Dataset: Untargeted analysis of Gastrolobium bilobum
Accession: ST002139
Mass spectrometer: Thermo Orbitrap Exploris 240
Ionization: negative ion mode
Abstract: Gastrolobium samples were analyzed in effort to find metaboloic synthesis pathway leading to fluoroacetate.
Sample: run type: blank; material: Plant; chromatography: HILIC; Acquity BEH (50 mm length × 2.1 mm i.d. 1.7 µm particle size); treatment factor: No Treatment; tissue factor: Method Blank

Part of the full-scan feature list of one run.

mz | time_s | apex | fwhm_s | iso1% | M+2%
445.2295 | 13 | 5.3e4 | 1 | - | -
180.9731 | 13 | 3.6e4 | 3 | - | -
182.0096 | 13 | 3.3e4 | 1 | - | -
475.2673 | 13 | 2.9e4 | 2 | - | -
308.1213 | 13 | 2.1e5 | 1 | - | -
215.1653 | 13 | 8.5e4 | 1 | - | -
325.8622 | 13 | 4.6e4 | 3 | - | -
353.2008 | 13 | 3.3e4 | 1 | - | -
236.0928 | 13 | 3.1e4 | 1 | - | -
275.8795 | 13 | 3.0e4 | 3 | - | -
254.1398 | 13 | 7.6e4 | 1 | - | -
270.2075 | 13 | 6.7e4 | 1 | - | -
187.1340 | 13 | 5.8e4 | 1 | - | -
267.1604 | 13 | 5.0e4 | 1 | - | -
346.1985 | 13 | 4.5e4 | 1 | - | -
374.1498 | 13 | 3.8e4 | 1 | - | -
384.1613 | 13 | 3.5e4 | 3 | - | -
201.9060 | 13 | 2.8e4 | 1 | - | -
151.0401 | 13 | 2.7e4 | 1 | - | -
171.9318 | 13 | 2.7e4 | 2 | - | -
115.0149 | 13 | 2.0e5 | 1 | - | -
199.0977 | 13 | 9.3e4 | 1 | - | -
136.8917 | 13 | 5.6e4 | 4 | - | -
315.8334 | 13 | 4.1e4 | 3 | - | -
201.1496 | 13 | 4.0e4 | 1 | - | -
161.9136 | 13 | 4.0e4 | 2 | - | -
341.1776 | 13 | 3.7e4 | 1 | - | -
474.2344 | 14 | 1.3e5 | 1 | - | -
241.1082 | 14 | 9.3e4 | 1 | - | -
198.0885 | 14 | 7.4e4 | 1 | - | -
372.1665 | 14 | 5.0e4 | 1 | - | -
303.2036 | 14 | 4.8e4 | 1 | - | -
417.1965 | 14 | 4.7e4 | 1 | - | -
221.9029 | 14 | 4.4e4 | 5 | - | -
223.9085 | 14 | 4.4e4 | 2 | - | -
362.1722 | 14 | 4.3e4 | 1 | - | -
396.2098 | 14 | 3.4e4 | 2 | - | -
257.1760 | 14 | 3.2e4 | 1 | - | -
250.1449 | 14 | 3.1e4 | 1 | - | -
450.2096 | 14 | 3.1e4 | 1 | - | -
130.9365 | 14 | 2.8e4 | 3 | - | -
264.9344 | 14 | 2.6e4 | 1 | - | -
256.1919 | 14 | 1.3e5 | 1 | - | -
282.1711 | 14 | 1.1e5 | 1 | - | -
243.1602 | 14 | 7.2e4 | 1 | - | -
173.1182 | 14 | 6.9e4 | 1 | - | -
495.2924 | 14 | 5.7e4 | 2 | 33 | -
421.2920 | 14 | 3.3e4 | 1 | - | -
457.2437 | 14 | 2.9e4 | 1 | - | -
253.1445 | 14 | 2.1e5 | 1 | - | -
243.0875 | 14 | 1.3e5 | 1 | - | -
209.1547 | 14 | 6.8e4 | 1 | - | -
341.2014 | 14 | 6.2e4 | 1 | - | -
251.1288 | 14 | 4.1e4 | 2 | - | -
287.1500 | 14 | 3.9e4 | 1 | - | -
248.8871 | 14 | 3.2e4 | 3 | - | -
145.9309 | 14 | 3.1e4 | 5 | - | -
412.1922 | 14 | 2.8e4 | 3 | - | -
322.1875 | 14 | 1.7e5 | 1 | - | -
312.1584 | 14 | 1.3e5 | 1 | - | -
276.1817 | 14 | 9.6e4 | 1 | - | -
102.9488 | 14 | 9.2e4 | 4 | - | -
219.0147 | 14 | 6.2e4 | 1 | - | -
404.1973 | 14 | 6.0e4 | 1 | - | -
390.1748 | 14 | 6.0e4 | 1 | - | -
213.0153 | 14 | 5.0e4 | 1 | - | -
326.9033 | 14 | 4.8e4 | 2 | - | -
268.1917 | 14 | 4.6e4 | 1 | - | -
221.0820 | 14 | 3.7e4 | 1 | - | -
315.8934 | 14 | 3.3e4 | 2 | - | -
147.9470 | 14 | 3.3e4 | 4 | - | -
389.2293 | 14 | 3.3e4 | 1 | - | -
314.1553 | 14 | 2.7e4 | 1 | - | -
306.1348 | 14 | 1.6e5 | 1 | - | -
229.1446 | 14 | 1.5e5 | 1 | - | -
278.1529 | 14 | 1.4e5 | 1 | - | -
342.1013 | 14 | 1.2e5 | 1 | - | -
310.1636 | 14 | 9.6e4 | 1 | - | -
280.1498 | 14 | 6.6e4 | 1 | - | -
395.2037 | 14 | 6.5e4 | 1 | - | -
613.3065 | 14 | 6.4e4 | 1 | - | -
236.0049 | 14 | 6.0e4 | 1 | - | -
388.1063 | 14 | 5.4e4 | 1 | - | -
197.0820 | 14 | 4.6e4 | 3 | - | -
248.9601 | 14 | 3.8e4 | 4 | - | -
256.8221 | 14 | 3.1e4 | 3 | - | -
408.8809 | 14 | 2.7e4 | 1 | - | -
318.2036 | 14 | 1.7e5 | 1 | - | -
171.8314 | 14 | 8.4e4 | 2 | - | -
349.8672 | 14 | 7.8e4 | 3 | - | -
177.9032 | 14 | 6.6e4 | 3 | - | -
159.1027 | 14 | 4.8e4 | 1 | - | -
231.9164 | 14 | 4.5e4 | 1 | - | -
349.1979 | 14 | 4.0e4 | 1 | - | -
137.0244 | 14 | 3.3e4 | 2 | - | -
273.8914 | 14 | 2.9e4 | 2 | - | -
202.9289 | 14 | 2.7e4 | 2 | - | -
169.8340 | 14 | 1.6e5 | 2 | - | -
167.8367 | 14 | 1.3e5 | 3 | - | -
262.0682 | 14 | 8.5e4 | 1 | - | -
163.8974 | 14 | 5.7e4 | 4 | - | -
199.0726 | 14 | 4.2e4 | 1 | - | -
351.1773 | 14 | 4.0e4 | 1 | - | -
259.8162 | 15 | 1.1e5 | 3 | - | -
215.1289 | 15 | 1.0e5 | 1 | - | -
126.9050 | 15 | 9.1e4 | 1 | - | -
153.8686 | 15 | 8.1e4 | 1 | - | -
170.8709 | 15 | 5.7e4 | 3 | - | -
229.9011 | 15 | 5.1e4 | 3 | - | -
194.8557 | 15 | 4.6e4 | 1 | - | -
224.8036 | 15 | 4.6e4 | 1 | - | -
409.2234 | 15 | 4.2e4 | 1 | - | -
196.8533 | 15 | 4.0e4 | 3 | - | -
265.8510 | 15 | 4.0e4 | 3 | - | -
154.0146 | 15 | 3.3e4 | 2 | - | -
264.1372 | 15 | 1.5e5 | 1 | - | -
335.1825 | 15 | 1.2e5 | 1 | - | -
328.0857 | 15 | 1.1e5 | 1 | - | -
171.0662 | 15 | 1.0e5 | 1 | - | -
296.1479 | 15 | 8.5e4 | 1 | - | -
226.8015 | 15 | 4.1e4 | 1 | - | -
279.1603 | 15 | 3.7e4 | 1 | - | -
317.8305 | 15 | 3.4e4 | 3 | - | -
236.9529 | 15 | 3.2e4 | 2 | - | -
224.8270 | 15 | 3.2e4 | 3 | - | -
225.8973 | 15 | 3.1e4 | 2 | - | -
147.9271 | 15 | 2.9e4 | 3 | - | -
272.9989 | 15 | 1.2e5 | 1 | - | -
271.0010 | 15 | 1.2e5 | 1 | - | -
213.8794 | 15 | 8.9e4 | 3 | - | -
241.1445 | 15 | 6.9e4 | 1 | - | -
155.8656 | 15 | 6.2e4 | 1 | - | -
290.0886 | 15 | 6.0e4 | 1 | - | -
393.1719 | 15 | 4.9e4 | 1 | - | -
410.1622 | 15 | 4.9e4 | 1 | - | -
379.1558 | 15 | 4.6e4 | 1 | - | -
381.1918 | 15 | 4.5e4 | 1 | - | -
219.8455 | 15 | 2.9e4 | 3 | - | -
417.2105 | 15 | 2.8e4 | 1 | - | -
240.1606 | 15 | 1.0e5 | 1 | - | -
213.9638 | 15 | 9.5e4 | 1 | - | -
114.0308 | 15 | 7.2e4 | 1 | - | -
213.0769 | 15 | 7.1e4 | 1 | - | -
353.1605 | 15 | 6.7e4 | 1 | - | -
157.0506 | 15 | 5.6e4 | 1 | - | -
229.0176 | 15 | 5.4e4 | 1 | - | -
145.0870 | 15 | 4.7e4 | 1 | - | -
215.8767 | 15 | 4.3e4 | 2 | - | -
396.1471 | 15 | 4.2e4 | 1 | - | -
471.1145 | 15 | 3.6e4 | 1 | - | -
261.8924 | 15 | 3.3e4 | 2 | - | -
199.8050 | 15 | 1.9e5 | 3 | - | -
201.1132 | 15 | 1.8e5 | 1 | - | -
188.1043 | 15 | 1.4e5 | 1 | - | -
234.1095 | 15 | 1.3e5 | 1 | - | -
197.9632 | 15 | 9.5e4 | 3 | - | -
285.1344 | 15 | 8.1e4 | 1 | - | -
308.1464 | 15 | 6.2e4 | 1 | - | -
224.0806 | 15 | 5.5e4 | 1 | - | -
271.0823 | 15 | 4.9e4 | 1 | - | -
226.9784 | 15 | 3.8e4 | 3 | - | -
222.8300 | 15 | 3.4e4 | 2 | - | -
277.1405 | 15 | 1.1e5 | 1 | - | -
327.1612 | 15 | 9.4e4 | 1 | - | -
267.1238 | 15 | 5.8e4 | 1 | - | -
367.1760 | 15 | 4.9e4 | 1 | - | -
201.8020 | 15 | 4.4e4 | 3 | - | -
313.1289 | 15 | 3.4e4 | 1 | - | -
239.0926 | 15 | 3.0e4 | 1 | - | -
249.9222 | 15 | 2.9e4 | 1 | - | -
157.9313 | 15 | 2.9e4 | 4 | - | -
275.1501 | 16 | 1.7e5 | 1 | - | -
371.1709 | 16 | 1.3e5 | 1 | - | -
339.1451 | 16 | 9.4e4 | 1 | - | -
213.1134 | 16 | 9.2e4 | 1 | - | -
209.0818 | 16 | 7.6e4 | 1 | - | -
207.1390 | 16 | 6.6e4 | 1 | - | -
236.0961 | 16 | 6.6e4 | 1 | - | -
327.1451 | 16 | 5.6e4 | 1 | - | -
215.0925 | 16 | 4.2e4 | 1 | - | -
277.1843 | 16 | 1.8e5 | 1 | - | -
291.1999 | 16 | 1.3e5 | 1 | - | -
308.1211 | 16 | 9.7e4 | 1 | - | -
305.2158 | 16 | 8.5e4 | 1 | - | -
231.1603 | 16 | 7.5e4 | 1 | - | -
517.0536 | 16 | 7.1e4 | 1 | - | -
185.0820 | 16 | 5.9e4 | 4 | - | -
434.2146 | 16 | 5.5e4 | 1 | - | -
519.0518 | 16 | 5.3e4 | 1 | - | -
271.1551 | 16 | 4.5e4 | 1 | - | -
299.1135 | 16 | 4.3e4 | 1 | - | -
259.1189 | 16 | 4.0e4 | 1 | - | -
201.0768 | 16 | 3.7e4 | 1 | - | -
385.1864 | 16 | 3.1e4 | 1 | - | -
411.1580 | 16 | 1.9e5 | 1 | - | -
200.1292 | 16 | 1.5e5 | 1 | - | -
257.1395 | 16 | 1.1e5 | 1 | - | -
243.1238 | 16 | 9.8e4 | 1 | - | -
165.0190 | 16 | 8.4e4 | 1 | - | -
199.0976 | 16 | 7.6e4 | 1 | - | -
229.1081 | 16 | 7.4e4 | 1 | - | -
227.1290 | 16 | 6.2e4 | 1 | - | -
343.1396 | 16 | 6.0e4 | 1 | - | -
436.2301 | 16 | 5.2e4 | 1 | - | -
273.1345 | 16 | 4.4e4 | 1 | - | -
131.0714 | 16 | 4.0e4 | 1 | - | -
285.0980 | 16 | 2.8e4 | 1 | - | -
173.0818 | 16 | 2.0e5 | 1 | - | -
229.0717 | 16 | 5.8e4 | 1 | - | -
129.0194 | 16 | 5.3e4 | 3 | - | -
361.1979 | 16 | 2.7e4 | 1 | - | -
159.0663 | 16 | 2.2e5 | 1 | - | -
321.1665 | 16 | 2.2e5 | 1 | - | -
401.0588 | 16 | 1.9e5 | 1 | - | -
227.0925 | 16 | 1.5e5 | 1 | - | -
445.1704 | 16 | 1.3e5 | 1 | - | -
293.1022 | 16 | 1.1e5 | 1 | - | -
418.0487 | 16 | 5.5e4 | 1 | - | -
283.0822 | 16 | 5.2e4 | 1 | - | -
363.9732 | 16 | 2.8e4 | 3 | - | -
281.0376 | 16 | 9.0e4 | 1 | - | -
143.8652 | 16 | 1.3e5 | 2 | - | -
188.8947 | 16 | 1.2e5 | 1 | - | -
157.8719 | 16 | 1.0e5 | 1 | - | -
366.8571 | 16 | 8.4e4 | 2 | - | -
207.0122 | 16 | 5.7e4 | 1 | - | -
189.8531 | 16 | 5.0e4 | 2 | - | -
140.9861 | 16 | 4.3e4 | 3 | - | -
161.8424 | 16 | 3.3e4 | 1 | - | -
141.8681 | 17 | 2.2e5 | 1 | - | -
239.9037 | 17 | 2.1e5 | 1 | - | -
155.8742 | 17 | 1.8e5 | 1 | - | -
168.8871 | 17 | 1.8e5 | 1 | - | -
195.9060 | 17 | 1.6e5 | 1 | - | -
337.1979 | 17 | 1.6e5 | 1 | - | -
189.9316 | 17 | 1.3e5 | 4 | - | -
159.8869 | 17 | 7.1e4 | 1 | - | -
242.8989 | 17 | 6.7e4 | 1 | - | -
170.8842 | 17 | 6.6e4 | 1 | - | -
292.8964 | 17 | 6.6e4 | 1 | - | -
227.0588 | 17 | 6.6e4 | 4 | - | -
161.8847 | 17 | 6.5e4 | 1 | - | -
210.8673 | 17 | 6.4e4 | 1 | - | -
213.9166 | 17 | 6.2e4 | 1 | - | -
122.8944 | 17 | 5.7e4 | 1 | - | -
158.8467 | 17 | 5.3e4 | 3 | - | -
166.8332 | 17 | 4.6e4 | 3 | - | -
144.9433 | 17 | 4.6e4 | 4 | - | -
161.8758 | 17 | 3.7e4 | 1 | - | -
148.9188 | 17 | 3.5e4 | 1 | - | -
180.9190 | 17 | 3.4e4 | 1 | - | -
205.9235 | 17 | 3.0e4 | 1 | - | -
263.1362 | 17 | 2.1e5 | 1 | - | -
102.9488 | 17 | 1.1e5 | 9 | - | -
159.8787 | 17 | 8.3e4 | 1 | - | -
265.8772 | 17 | 7.0e4 | 1 | - | -
341.8356 | 17 | 5.8e4 | 3 | - | -
138.8602 | 17 | 5.3e4 | 1 | - | -
136.9098 | 17 | 5.2e4 | 3 | - | -
345.9821 | 17 | 4.3e4 | 2 | - | -
247.8924 | 17 | 3.7e4 | 1 | - | -
226.8012 | 17 | 3.6e4 | 1 | - | -
316.7391 | 17 | 3.4e4 | 4 | - | -
408.1691 | 17 | 2.8e4 | 1 | - | -
213.8834 | 17 | 2.0e5 | 1 | - | -
199.0070 | 17 | 1.8e5 | 1 | - | -
339.0207 | 17 | 1.7e5 | 2 | - | -
336.8588 | 17 | 8.9e4 | 2 | - | -
199.8869 | 17 | 8.4e4 | 1 | - | -
88.0040 | 17 | 7.6e4 | 2 | - | -
407.0083 | 17 | 5.4e4 | 1 | - | -
205.8397 | 17 | 5.2e4 | 2 | - | -
224.8036 | 17 | 4.9e4 | 2 | - | -
307.8559 | 17 | 3.2e4 | 1 | - | -
145.9417 | 17 | 3.1e4 | 2 | - | -
256.0861 | 17 | 7.7e4 | 2 | - | -
356.0109 | 17 | 6.6e4 | 2 | - | -
314.1393 | 17 | 5.2e4 | 2 | - | -
172.8679 | 17 | 7.7e4 | 2 | - | -
186.8641 | 17 | 6.4e4 | 2 | - | -
328.9921 | 17 | 3.6e4 | 2 | - | -
387.1884 | 17 | 3.5e4 | 2 | - | -
408.8236 | 17 | 2.9e4 | 1 | - | -
386.8412 | 17 | 9.5e4 | 4 | - | -
226.9093 | 17 | 6.9e4 | 1 | - | -
207.8368 | 17 | 6.1e4 | 2 | - | -
251.0491 | 17 | 5.1e4 | 2 | - | -
340.8372 | 17 | 4.4e4 | 5 | - | -
353.8486 | 17 | 3.5e4 | 2 | - | -
356.1718 | 17 | 3.4e4 | 2 | - | -
79.9577 | 17 | 3.4e4 | 1 | - | -
84.9512 | 17 | 1.3e5 | 1 | - | -
339.8383 | 17 | 1.2e5 | 4 | - | -
346.1144 | 17 | 6.4e4 | 2 | - | -
329.0654 | 17 | 3.9e4 | 2 | - | -
167.9318 | 18 | 1.6e5 | 1 | - | -
435.1880 | 18 | 8.6e4 | 2 | - | -
323.1824 | 18 | 5.3e4 | 1 | - | -
169.9288 | 18 | 5.1e4 | 1 | - | -
102.9568 | 18 | 4.8e4 | 9 | - | -
145.9498 | 18 | 4.6e4 | 2 | - | -
267.9529 | 18 | 4.5e4 | 10 | - | -
229.0578 | 18 | 4.5e4 | 1 | - | -
209.9188 | 18 | 3.4e4 | 2 | - | -
79.0176 | 18 | 3.3e4 | 3 | - | -
195.8552 | 18 | 3.2e4 | 1 | - | -
96.0203 | 18 | 2.9e4 | 2 | - | -
297.8692 | 18 | 2.6e4 | 3 | - | -
277.0518 | 18 | 7.7e4 | 2 | - | -
294.0420 | 18 | 6.5e4 | 2 | - | -
166.0622 | 18 | 4.4e4 | 1 | - | -
195.0947 | 18 | 3.7e4 | 1 | - | -
249.9223 | 18 | 3.6e4 | 1 | - | -
189.9403 | 18 | 2.8e4 | 2 | - | -
261.0779 | 18 | 1.7e5 | 2 | - | -
293.0158 | 18 | 4.9e4 | 2 | - | -
190.8883 | 18 | 3.7e4 | 12 | - | -
147.9270 | 18 | 3.2e4 | 4 | - | -
199.8506 | 18 | 2.9e4 | 2 | - | -
143.9520 | 18 | 2.8e4 | 2 | - | -
221.8426 | 18 | 2.6e4 | 3 | - | -
233.9365 | 18 | 1.1e5 | 9 | - | -
215.8689 | 18 | 3.4e4 | 2 | - | -
258.8191 | 18 | 3.4e4 | 2 | - | -
130.9365 | 18 | 3.1e4 | 3 | - | -
223.0318 | 18 | 3.0e4 | 1 | - | -
223.9085 | 18 | 6.2e4 | 4 | - | -
175.9418 | 18 | 4.1e4 | 2 | - | -
267.8479 | 18 | 3.1e4 | 4 | - | -
255.9268 | 18 | 4.6e4 | 4 | - | -
319.0954 | 18 | 4.6e4 | 2 | - | -
147.9469 | 18 | 3.9e4 | 2 | - | -
171.9317 | 18 | 3.3e4 | 2 | - | -
265.1479 | 18 | 3.2e4 | 7 | - | -
256.8220 | 18 | 3.0e4 | 7 | - | -
219.9501 | 18 | 2.8e4 | 3 | - | -
99.9258 | 18 | 8.1e4 | 4 | - | -
215.8766 | 18 | 7.4e4 | 2 | - | -
383.1897 | 18 | 6.0e4 | 3 | - | -
258.1711 | 18 | 3.6e4 | 1 | - | -
290.8537 | 18 | 2.8e4 | 3 | - | -
196.9019 | 18 | 2.6e4 | 1 | - | -
134.8946 | 19 | 2.1e5 | 3 | - | -
115.9207 | 19 | 1.2e5 | 3 | - | -
329.1244 | 19 | 7.0e4 | 2 | - | -
273.8913 | 19 | 5.0e4 | 5 | - | -
186.9036 | 19 | 3.5e4 | 1 | - | -
209.0932 | 19 | 3.3e4 | 1 | - | -
135.8948 | 19 | 3.3e4 | 4 | - | -
213.8794 | 19 | 1.4e5 | 3 | - | -
165.8945 | 19 | 3.4e4 | 3 | - | -
408.8234 | 19 | 3.2e4 | 7 | - | -
237.0769 | 19 | 8.6e4 | 1 | - | -
355.1584 | 19 | 5.4e4 | 3 | - | -
384.1609 | 19 | 4.0e4 | 5 | - | -
93.0206 | 19 | 1.2e5 | 4 | - | -
142.9290 | 19 | 1.0e5 | 3 | - | -
118.9242 | 19 | 8.1e4 | 4 | - | -
214.9289 | 19 | 7.9e4 | 2 | - | -
335.8911 | 19 | 6.6e4 | 8 | - | -
153.9000 | 19 | 3.0e4 | 3 | - | -
213.9939 | 19 | 3.0e4 | 2 | - | -
101.9338 | 19 | 2.0e5 | 4 | - | -
194.9058 | 19 | 1.6e5 | 4 | - | -
98.9392 | 19 | 9.9e4 | 3 | - | -
177.9031 | 19 | 7.6e4 | 5 | - | -
247.9600 | 19 | 5.5e4 | 8 | - | -
101.9414 | 19 | 5.4e4 | 4 | - | -
248.9602 | 19 | 3.5e4 | 4 | - | -
312.8365 | 19 | 3.4e4 | 3 | - | -
260.9164 | 19 | 2.9e4 | 1 | - | -
372.8079 | 19 | 2.8e4 | 4 | - | -
145.9236 | 19 | 2.2e5 | 4 | - | -
199.9815 | 19 | 1.3e5 | 2 | - | -
285.9086 | 19 | 5.5e4 | 5 | - | -
157.9314 | 19 | 3.7e4 | 8 | - | -
264.9345 | 19 | 2.8e4 | 5 | - | -
129.9758 | 19 | 1.2e5 | 3 | - | -
136.8917 | 19 | 8.1e4 | 4 | - | -
174.9262 | 19 | 6.8e4 | 4 | - | -
187.0976 | 19 | 3.5e4 | 4 | - | -
294.9821 | 19 | 2.7e4 | 2 | - | -
129.9364 | 20 | 2.1e5 | 31 | - | -
161.0456 | 20 | 3.1e4 | 1 | - | -
192.8405 | 20 | 2.8e4 | 1 | - | -
277.0669 | 20 | 2.7e4 | 1 | - | -
173.0819 | 20 | 8.2e4 | 3 | - | -
248.8871 | 20 | 4.5e4 | 9 | - | -
315.8932 | 20 | 4.3e4 | 5 | - | -
157.0507 | 20 | 3.3e4 | 3 | - | -
412.1922 | 20 | 3.3e4 | 3 | - | -
170.8333 | 20 | 3.0e4 | 7 | - | -
339.2001 | 20 | 5.3e4 | 3 | - | -
325.1843 | 20 | 2.1e5 | 3 | - | -
137.0357 | 20 | 1.3e5 | 3 | - | -
274.8901 | 20 | 4.0e4 | 10 | - | -
245.8750 | 20 | 2.7e4 | 3 | - | -
117.0557 | 20 | 5.0e4 | 1 | - | -
275.8798 | 20 | 4.0e4 | 8 | - | -
216.9809 | 20 | 3.8e4 | 1 | - | -
